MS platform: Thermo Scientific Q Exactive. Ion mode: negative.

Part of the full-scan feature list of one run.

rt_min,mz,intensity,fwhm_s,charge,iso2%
13.58,137.892,1.3e5,6,-,-
13.58,116.035,1.1e5,48,-,-
13.58,350.861,5.2e4,38,-,-
13.58,194.820,5.1e4,26,-,-
13.60,118.927,2.4e5,11,-,-
13.60,407.090,1.4e5,12,-,-
13.60,130.061,1.0e5,69,-,-
13.60,290.894,4.5e4,10,-,-
13.65,89.051,5.3e4,70,-,-
13.65,359.125,5.2e4,23,-,-
13.67,130.034,5.7e4,138,-,-
13.70,130.041,8.1e4,27,-,-
13.70,226.103,5.0e4,117,-,-
13.70,184.092,5.0e4,247,-,-
13.70,280.043,3.6e4,16,-,-
13.72,366.963,6.8e4,33,-,-
13.72,132.030,4.3e4,45,-,-
13.72,276.973,3.6e4,25,-,-
13.75,259.023,8.3e4,19,-,-
13.75,238.899,5.2e4,10,-,-
13.77,501.023,8.0e4,14,-,-
13.77,356.953,5.0e4,20,-,-
13.77,86.025,4.7e4,103,-,-
13.79,120.012,2.0e5,23,-,-
13.79,300.991,1.3e5,25,-,-
13.79,343.002,1.0e5,20,-,-
13.79,130.135,7.8e4,30,-,-
13.79,523.004,6.5e4,17,-,-
13.79,544.987,5.9e4,14,-,-
13.79,116.112,5.2e4,32,-,-
13.79,151.985,5.0e4,23,-,-
13.79,104.069,4.6e4,13,-,-
13.82,87.009,2.7e5,329,-,-
13.82,278.982,2.5e5,9,-,-
13.82,215.033,1.3e5,7,-,-
13.82,284.099,1.3e5,9,-,-
13.82,354.958,1.2e5,22,-,-
13.82,125.024,8.8e4,10,-,-
13.82,95.010,7.9e4,29,-,-
13.82,298.115,7.9e4,9,-,-
13.82,99.009,7.5e4,14,-,-
13.82,240.016,7.5e4,17,-,-
13.82,201.038,6.3e4,7,-,-
13.82,283.030,5.6e4,10,-,-
13.82,286.177,5.0e4,10,-,-
13.82,361.008,4.2e4,7,-,-
13.82,97.029,3.8e4,16,-,-
13.84,106.041,1.7e5,14,-,-
13.84,217.030,4.2e4,7,-,-
13.87,178.979,3.9e4,9,-,-
13.91,229.094,3.4e5,10,-,-
13.91,415.142,2.3e5,12,-,-
13.91,412.167,1.6e5,12,-,-
13.91,615.156,8.5e4,13,-,-
13.91,593.174,8.0e4,10,-,-
13.91,375.132,5.9e4,13,-,-
13.91,228.090,4.1e4,12,-,-
13.94,352.146,3.1e5,13,-,-
13.94,96.977,1.9e5,29,-,-
13.94,389.126,1.7e5,12,-,-
13.94,435.153,1.6e5,12,-,-
13.94,335.139,1.4e5,12,-,-
13.94,458.192,9.1e4,12,-,-
13.94,471.085,5.9e4,12,-,-
13.94,453.075,5.5e4,10,-,-
13.94,495.174,5.3e4,12,-,-
13.94,472.208,4.8e4,10,-,-
13.94,391.124,4.8e4,10,-,-
13.94,355.154,4.3e4,10,-,-
13.94,418.150,4.0e4,10,-,-
13.94,221.031,3.8e4,94,-,-
13.94,291.122,3.6e4,10,-,-
13.94,155.063,3.6e4,59,-,-
13.96,251.076,3.8e4,13,-,-
13.99,130.040,7.9e4,34,-,-
14.01,116.032,5.1e4,36,-,-
14.01,107.036,5.0e4,78,-,-
14.03,165.050,4.4e4,194,-,-
14.06,94.951,9.1e4,9,-,-
14.06,140.964,7.8e4,9,-,-
14.16,208.935,1.2e5,26,-,-
14.16,121.014,5.8e4,55,-,-
14.16,210.932,4.1e4,38,-,-
14.23,156.999,9.5e4,45,-,-
14.33,140.963,8.7e4,32,-,-
14.33,154.940,4.0e4,82,-,-
14.38,156.999,9.1e4,7,-,-
14.40,313.172,2.1e5,13,-,-
14.43,95.010,1.2e5,19,-,-
14.43,141.070,8.8e4,10,-,-
14.43,116.035,6.2e4,24,-,-
14.43,89.051,3.8e4,10,-,-
14.45,121.031,4.6e4,28,-,-
14.48,174.955,1.0e5,107,-,-
14.50,244.130,4.5e4,15,-,-
14.50,258.921,4.3e4,94,-,-
14.50,276.932,4.3e4,116,-,-
14.52,94.951,1.1e5,13,-,-
14.52,156.999,1.0e5,19,-,-
14.62,188.939,9.0e4,110,-,-
14.65,173.957,1.5e5,106,-,-
14.67,130.135,6.6e4,18,-,-
14.67,121.014,6.3e4,26,-,-
14.70,198.954,7.4e4,121,-,-
14.72,95.010,1.0e5,13,-,-
14.72,144.975,6.6e4,120,-,-
14.72,116.112,3.7e4,18,-,-
14.74,106.041,2.4e5,66,-,-
14.74,141.071,8.2e4,12,-,-
14.82,100.986,1.1e5,128,-,-
14.87,341.178,1.5e5,18,-,-
14.87,96.985,7.0e4,145,-,-
14.89,232.925,1.5e5,84,-,-
14.89,156.999,1.1e5,10,-,-
14.89,155.947,8.5e4,102,-,-
14.89,116.035,6.1e4,24,-,-
14.89,156.944,5.3e4,101,-,-
14.89,137.028,4.1e4,137,-,-
14.92,178.984,3.8e4,97,-,-
15.02,313.172,1.8e5,21,-,-
15.02,94.951,1.2e5,24,-,-
15.02,140.963,8.8e4,27,-,-
15.02,336.899,5.3e4,102,-,-
15.02,340.924,4.7e4,107,-,-
15.02,180.038,3.8e4,196,-,-
15.05,196.994,2.5e5,119,-,-
15.05,194.940,4.8e4,105,-,-
15.08,232.979,1.7e5,113,-,-
15.09,141.070,8.7e4,4,-,-
15.10,181.010,2.9e5,159,-,-
15.12,156.999,1.0e5,13,-,-
15.12,141.071,8.7e4,4,-,-
15.12,130.135,6.2e4,17,-,-
15.12,280.958,4.0e4,112,-,-
15.14,134.973,7.1e4,105,-,-
15.14,121.014,7.0e4,8,-,-
15.18,156.999,1.1e5,3,-,-
15.19,176.984,1.4e5,118,-,-
15.20,95.010,1.1e5,8,-,-
15.20,141.070,8.8e4,8,-,-
15.20,155.063,3.9e4,28,-,-
15.22,156.999,1.0e5,3,-,-
15.26,254.961,5.5e4,112,-,-
15.27,121.014,6.1e4,8,-,-
15.32,121.031,5.1e4,45,-,-
15.36,156.999,1.1e5,8,-,-
15.37,114.936,9.5e4,231,-,-
15.37,154.940,3.9e4,34,-,-
15.39,156.999,9.2e4,3,-,-
15.41,94.951,1.1e5,19,-,-
15.44,156.999,9.6e4,4,-,-
15.47,116.032,3.7e4,21,-,-
15.53,162.960,1.7e5,111,-,-
15.53,228.932,1.1e5,107,-,-
15.53,270.943,7.2e4,108,-,-
15.54,156.999,1.0e5,7,-,-
15.54,116.934,4.1e4,183,-,-
15.55,246.981,1.1e5,115,-,-
15.57,140.963,8.6e4,7,-,-
15.57,101.981,7.6e4,46,-,-
15.58,204.971,1.9e5,114,-,-
15.58,145.971,4.9e4,44,-,-
15.61,94.951,8.8e4,10,-,-
15.63,156.999,9.5e4,5,-,-
15.64,143.991,1.4e5,46,-,-
15.65,123.989,4.8e4,50,-,-
15.66,286.974,4.4e4,108,-,-
15.71,140.964,9.6e4,28,-,-
15.73,223.020,1.1e5,164,-,-
15.77,140.963,8.4e4,11,-,-
15.79,121.014,4.5e4,6,-,-
15.81,106.041,1.5e5,3,-,-
15.81,140.964,9.4e4,6,-,-
15.82,313.931,1.6e5,55,-,-
15.82,130.040,5.8e4,14,-,-
15.82,116.032,3.8e4,24,-,-
15.84,116.035,7.0e4,48,-,-
15.86,121.014,5.0e4,5,-,-
15.87,247.990,4.4e4,22,-,-
15.88,282.958,7.8e4,19,-,-
15.89,116.035,6.6e4,3,-,-
15.89,278.932,4.6e4,20,-,-
15.90,237.950,8.2e4,17,-,-
15.91,95.010,8.4e4,9,-,-
15.91,141.071,7.9e4,8,-,-
15.92,116.112,3.8e4,11,-,-
15.93,116.035,6.4e4,3,-,-
15.94,260.892,3.7e4,30,-,-
15.95,222.135,4.0e5,19,1,-
15.95,161.914,7.3e4,25,-,-
15.97,200.955,4.7e4,27,-,-
15.98,260.976,9.8e4,35,-,-
15.99,147.030,4.1e4,76,-,-
16.00,97.000,1.3e5,3,-,-
16.02,98.972,9.9e4,35,-,-
16.02,121.014,4.9e4,11,-,-
16.02,88.998,4.6e4,15,-,-
16.02,256.950,3.6e4,53,-,-
16.05,96.976,1.2e5,140,-,-
16.05,111.009,8.0e4,50,-,-
